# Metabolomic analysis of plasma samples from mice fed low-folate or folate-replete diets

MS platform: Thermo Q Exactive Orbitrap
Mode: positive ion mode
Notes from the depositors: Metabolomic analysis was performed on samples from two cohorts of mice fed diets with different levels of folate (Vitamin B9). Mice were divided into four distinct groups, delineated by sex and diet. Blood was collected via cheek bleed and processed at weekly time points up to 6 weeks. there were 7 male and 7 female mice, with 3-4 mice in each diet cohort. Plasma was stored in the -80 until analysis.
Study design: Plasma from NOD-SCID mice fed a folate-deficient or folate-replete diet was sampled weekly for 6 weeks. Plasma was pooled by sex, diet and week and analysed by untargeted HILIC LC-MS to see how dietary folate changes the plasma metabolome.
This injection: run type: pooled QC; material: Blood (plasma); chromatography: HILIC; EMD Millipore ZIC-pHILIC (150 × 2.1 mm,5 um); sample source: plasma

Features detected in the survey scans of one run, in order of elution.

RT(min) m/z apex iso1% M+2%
18.44 338.805 2.8e5 - -
18.44 460.744 1.1e5 - -
18.46 198.923 6.6e5 - -
18.46 322.832 4.4e5 - -
18.46 96.928 4.0e5 - -
18.46 298.813 3.8e5 - -
18.46 218.103 2.2e5 - -
18.46 300.811 1.2e5 - -
18.46 354.780 1.2e5 - -
18.46 210.089 1.2e5 - -
18.48 404.777 2.3e5 - -
18.48 444.770 1.7e5 - -
18.48 308.856 1.2e5 - -
18.48 526.716 1.2e5 - -
18.48 314.787 1.1e5 - -
18.48 240.886 1.0e5 - -
18.48 180.871 9.6e4 - -
18.50 421.173 3.0e5 - -
18.50 420.751 1.3e5 - -
18.50 288.007 1.3e5 - -
18.58 510.742 1.4e5 - -
18.76 212.013 1.0e5 - -
18.80 123.964 1.6e5 - -
18.82 250.892 5.1e5 - -
18.82 212.106 2.6e5 - -
18.84 234.918 4.9e5 - -
18.84 308.882 9.8e4 - -
18.86 202.918 1.5e5 - -
18.86 113.071 9.9e4 - -
18.88 136.062 1.0e5 - -
18.90 212.177 1.2e5 - -
18.93 242.910 1.1e5 - -
18.95 292.908 1.1e5 - -
19.15 168.138 1.7e5 - -
19.17 327.008 1.9e5 - -
19.19 212.081 1.2e5 - -
19.31 226.937 1.7e5 - -
19.33 212.013 1.4e5 - -
19.35 212.033 1.6e5 - -
19.43 214.099 3.5e5 - -
19.43 202.922 1.1e5 - -
19.45 172.133 6.8e5 - -
19.45 212.084 3.5e5 - -
19.45 228.196 2.4e5 - -
19.45 122.006 1.0e5 - -
19.45 74.096 9.9e4 - -
19.47 141.051 1.3e5 - -
19.49 155.107 2.5e5 - -
19.53 186.944 3.2e5 - -
19.53 212.177 1.5e5 - -
19.55 202.180 2.0e5 - -
19.57 186.124 1.3e5 - -
19.59 88.076 6.5e5 - -
19.59 235.913 3.3e5 - -
19.59 90.091 3.0e5 - -
19.59 365.206 1.6e5 24 -
19.59 212.012 1.6e5 - -
19.59 109.101 1.5e5 - -
19.61 112.087 7.4e5 - -
19.61 123.040 4.6e5 - -
19.61 233.915 3.6e5 - -
19.61 152.047 2.8e5 - -
19.61 263.146 2.1e5 - -
19.61 120.972 1.1e5 - -
19.65 212.087 2.9e5 - -
19.65 156.077 2.5e5 - -
19.65 154.044 1.1e5 - -
19.67 168.069 4.0e5 - -
19.67 173.154 1.2e5 - -
19.67 300.645 1.1e5 - -
19.69 194.118 2.2e5 - -
19.69 296.926 1.3e5 - -
19.69 438.841 1.1e5 - -
19.72 236.073 3.2e5 - -
19.72 120.024 1.0e5 - -
19.72 452.880 9.7e4 - -
19.74 212.081 1.5e5 - -
19.74 173.117 9.6e4 - -
19.76 164.067 1.6e5 - -
19.76 100.024 1.2e5 - -
19.80 405.199 2.9e5 - -
19.80 241.154 1.3e5 - -
19.80 297.960 1.0e5 - -
19.82 276.195 3.3e5 - -
19.82 126.103 3.1e5 - -
19.86 143.040 2.3e5 - -
19.86 400.243 1.4e5 - -
19.88 212.176 1.6e5 - -
19.88 274.944 1.3e5 - -
19.90 406.189 1.7e5 36 -
19.90 82.014 1.6e5 - -
19.90 291.640 1.4e5 - -
19.90 311.945 1.1e5 - -
19.92 194.085 3.9e5 10 -
19.92 212.106 3.6e5 - -
19.92 445.164 3.4e5 - -
19.92 600.283 2.0e5 - -
19.92 193.095 1.5e5 - -
19.92 261.121 1.2e5 - -
19.92 313.175 1.1e5 - -
19.92 139.050 1.0e5 - -
19.94 212.081 1.4e5 - -
19.94 116.071 9.6e4 - -
19.96 383.217 2.8e5 - -
19.96 198.001 1.4e5 - -
19.98 351.937 1.7e5 - -
27.46 1081.308 1.1e5 - -
27.47 1091.285 1.2e5 - -
27.49 1089.279 1.9e5 - -
27.49 1091.660 1.8e5 - -
27.49 1094.526 1.1e5 69 -
27.50 1091.534 2.7e5 - -
27.50 1089.407 2.1e5 - -
27.50 1091.408 1.8e5 94 -
27.50 1092.281 1.4e5 - -
27.51 1092.155 1.5e5 - -
27.51 1071.255 1.1e5 - -
27.51 1089.024 1.0e5 100 -
27.52 1098.970 1.2e5 - -
27.52 1092.532 1.0e5 - -
27.52 1092.033 1.8e5 - -
27.53 1081.751 1.0e5 - -
27.54 1035.201 1.7e5 - -
27.54 1035.055 1.2e5 - -
27.55 1089.531 2.2e5 - -
27.55 1098.404 1.1e5 - -
27.55 1096.604 1.0e5 - -
27.55 1075.095 1.3e5 - -
27.56 1089.157 1.2e5 - -
27.56 1089.906 1.5e5 - -
27.57 1091.786 2.7e5 - -
27.57 1089.780 2.2e5 - -
27.57 1089.655 2.1e5 - -
27.57 1084.473 1.1e5 - -
27.58 1079.898 1.5e5 - -
27.59 1074.782 1.4e5 - -
27.59 1094.900 1.3e5 - -
27.59 1093.782 1.1e5 - -
27.59 1065.065 1.0e5 - -
27.59 1092.160 1.6e5 - -
27.59 1023.429 1.0e5 - -
27.59 1081.777 9.7e4 - -
27.60 1075.779 1.1e5 - -
27.61 1036.702 1.3e5 - -
27.61 1083.901 1.0e5 - -
27.61 1074.864 1.4e5 - -
27.61 1080.746 1.1e5 - -
27.62 1097.643 1.3e5 - -
27.63 1091.535 1.8e5 35 -
27.65 1065.703 9.7e4 - -
27.81 1089.656 1.0e5 - -
